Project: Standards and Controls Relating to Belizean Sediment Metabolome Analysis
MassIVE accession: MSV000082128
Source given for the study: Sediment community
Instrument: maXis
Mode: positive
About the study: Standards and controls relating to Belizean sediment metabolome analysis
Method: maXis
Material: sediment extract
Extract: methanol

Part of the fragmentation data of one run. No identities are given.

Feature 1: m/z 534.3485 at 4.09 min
[
534.3481[100]
532.2950[8]
531.3019[14]
520.0261[3]
518.3276[7]
517.3267[25]
503.2506[5]
494.1014[3]
485.2914[4]
476.8267[4]
474.1044[3]
443.8098[4]
417.8916[3]
413.1543[4]
392.1933[3]
355.1948[4]
304.8447[3]
265.1571[7]
249.1348[4]
241.0477[4]
224.0676[4]
221.1374[5]
209.0809[4]
205.1025[4]
177.1092[22]
175.0975[5]
161.0694[5]
153.0686[3]
147.0990[4]
147.0831[3]
147.0247[4]
134.0929[5]
133.0838[13]
117.0546[10]
103.0731[13]
89.0575[28]
]

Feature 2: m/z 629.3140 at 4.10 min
[
629.3157[86]
627.3201[100]
570.3145[4]
569.3182[14]
525.2819[1]
345.1452[1]
]

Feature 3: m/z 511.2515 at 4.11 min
[
511.2512[100]
509.2547[34]
508.2662[4]
491.0139[3]
478.6891[3]
477.3107[4]
476.3167[5]
475.3152[11]
473.1831[4]
458.3345[2]
457.3005[7]
453.3363[2]
451.2536[3]
446.2595[2]
423.2047[2]
422.8261[2]
413.1111[3]
409.2677[3]
348.2587[2]
318.1411[3]
307.1996[2]
297.1617[3]
280.0863[2]
279.1314[2]
260.0609[2]
254.1836[3]
237.1545[2]
220.0840[3]
209.0969[2]
205.0860[3]
201.8578[2]
183.1100[3]
161.0984[2]
129.1005[4]
127.0714[2]
85.0766[2]
]

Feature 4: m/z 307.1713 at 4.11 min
[
307.1680[100]
305.6694[14]
293.1703[10]
285.1523[10]
284.8509[7]
264.1349[7]
262.0153[10]
254.1413[7]
246.1512[8]
231.1437[10]
221.1426[7]
219.1171[10]
210.1060[8]
206.1101[9]
201.0283[11]
199.0729[8]
199.0011[9]
198.0638[6]
197.1324[12]
197.0940[10]
192.0549[7]
191.0751[6]
189.0924[8]
188.1041[49]
177.1034[7]
166.0887[35]
164.1057[8]
163.0838[7]
154.0898[14]
145.0741[7]
144.0710[9]
131.0856[7]
131.0631[9]
89.0583[35]
]

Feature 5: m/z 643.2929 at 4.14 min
[
643.2939[100]
641.2967[61]
629.6355[4]
628.2440[3]
622.4130[3]
617.7947[4]
594.2751[3]
585.2899[3]
584.3400[3]
584.3015[5]
583.2763[6]
581.2501[5]
570.3163[5]
562.3600[4]
561.3554[2]
548.1797[3]
530.2339[3]
525.7065[3]
525.2769[7]
459.2061[3]
414.1630[3]
391.6751[3]
387.2318[4]
357.7267[3]
319.1249[2]
305.1371[3]
295.0813[3]
271.1429[3]
242.0479[3]
239.0953[3]
228.0623[3]
225.0664[3]
201.0951[3]
198.0948[3]
166.0896[4]
95.0699[3]
]

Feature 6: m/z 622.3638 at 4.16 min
[
622.3651[100]
619.3503[26]
619.2850[10]
606.3354[12]
605.3457[39]
583.6333[7]
571.2408[6]
569.3105[26]
557.7940[7]
540.0002[8]
538.5062[6]
538.2048[7]
515.5775[7]
443.2666[7]
425.1243[6]
409.0538[9]
397.2501[7]
392.2412[7]
367.2027[6]
287.9546[7]
276.1052[7]
266.1595[7]
235.1139[8]
227.0531[7]
222.1377[6]
209.1412[6]
207.1162[10]
193.1077[7]
191.0912[8]
185.0947[7]
177.1143[17]
165.0807[8]
133.0853[19]
103.0370[32]
89.0581[25]
87.0479[11]
]

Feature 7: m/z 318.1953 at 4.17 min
[
318.1938[16]
316.1582[8]
307.0916[9]
305.2179[13]
304.0636[8]
300.1393[8]
294.0966[13]
286.0750[8]
265.1635[10]
264.7364[8]
243.1531[14]
242.8906[8]
236.0404[8]
235.0966[9]
228.0977[9]
221.1431[35]
199.1178[14]
195.1204[8]
183.0278[9]
179.0697[9]
177.1100[36]
173.0625[9]
164.9870[9]
155.0983[43]
146.0924[16]
134.0873[11]
133.0834[100]
132.8400[9]
127.0365[7]
124.0811[43]
120.0765[9]
102.0670[36]
90.0639[27]
89.0594[65]
87.0453[19]
80.0536[14]
]

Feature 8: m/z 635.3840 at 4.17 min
[
635.3854[100]
627.5847[3]
623.9935[3]
619.3371[4]
606.6895[3]
591.3619[9]
572.2164[4]
529.3262[3]
503.3129[5]
503.2745[3]
483.2849[3]
461.2313[3]
441.2886[5]
441.2682[3]
413.6700[3]
403.0624[3]
374.1242[3]
353.2197[5]
327.2030[8]
312.2091[3]
309.1970[4]
283.1062[3]
265.1629[5]
239.1434[3]
221.1387[7]
203.0703[3]
187.1080[4]
177.1109[22]
173.1302[3]
169.0939[3]
163.0356[3]
133.0845[34]
131.0686[8]
89.0574[31]
88.0420[3]
87.0423[10]
]

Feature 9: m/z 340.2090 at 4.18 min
[
338.7021[25]
338.1739[18]
329.6866[29]
324.1582[15]
322.1254[15]
318.2023[16]
316.9636[13]
310.1055[15]
281.0139[14]
265.1595[18]
244.1601[16]
243.1500[22]
233.0637[13]
221.1347[27]
190.1292[18]
189.1229[17]
183.0582[15]
180.8298[17]
179.8679[17]
178.1142[16]
177.1113[67]
175.0444[25]
173.0389[14]
168.1079[48]
157.0999[16]
155.0953[46]
150.0566[15]
147.0846[14]
134.0934[17]
133.0830[100]
132.0703[17]
124.0719[13]
110.0992[17]
102.0673[15]
89.0598[71]
80.0571[16]
]

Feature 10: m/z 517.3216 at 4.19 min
[
517.3214[100]
473.2946[3]
465.2234[1]
429.2680[3]
415.2563[2]
397.2416[3]
385.2449[3]
371.2256[2]
353.2137[2]
341.2196[2]
310.1880[2]
309.1930[5]
298.1941[2]
283.1771[2]
279.1809[3]
265.1659[7]
235.1549[8]
222.1395[2]
221.1374[11]
192.1317[1]
191.1267[16]
178.1167[5]
177.1114[40]
175.0939[4]
165.1084[1]
161.1178[2]
148.0998[2]
147.1005[51]
134.0875[5]
133.0847[45]
131.0700[3]
117.0880[5]
104.0771[4]
103.0742[56]
89.0586[37]
87.0435[4]
]

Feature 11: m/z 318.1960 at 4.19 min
[
318.1955[16]
309.1917[3]
298.0701[2]
296.1738[2]
284.0972[3]
265.1839[3]
265.1652[3]
255.0870[3]
255.0451[4]
253.0900[3]
244.1576[3]
239.1571[3]
221.1401[15]
213.0774[2]
199.1257[6]
181.0824[2]
179.0121[2]
178.1145[6]
177.1119[70]
168.1105[3]
164.1048[8]
155.0988[41]
146.0925[11]
133.0843[89]
131.0663[3]
124.0785[22]
117.0882[2]
111.0711[5]
107.0685[6]
102.0639[19]
91.0676[3]
90.0611[6]
89.0582[100]
88.1146[2]
80.0522[22]
]

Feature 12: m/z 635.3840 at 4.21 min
[
635.3852[100]
632.2731[2]
631.8347[2]
617.3814[3]
591.3545[3]
573.3156[1]
547.3342[4]
530.3327[1]
503.3108[3]
485.3018[3]
441.2695[5]
415.2467[3]
398.2460[1]
397.2497[4]
383.2703[2]
371.2295[3]
353.2106[5]
352.1936[2]
337.1560[1]
327.1991[4]
309.1899[6]
283.1733[3]
266.1639[3]
265.1604[6]
222.1342[2]
221.1400[10]
178.1141[5]
177.1103[29]
175.0979[3]
161.0605[1]
134.0868[3]
133.0852[45]
131.0689[5]
90.0639[2]
89.0574[37]
87.0422[8]
]
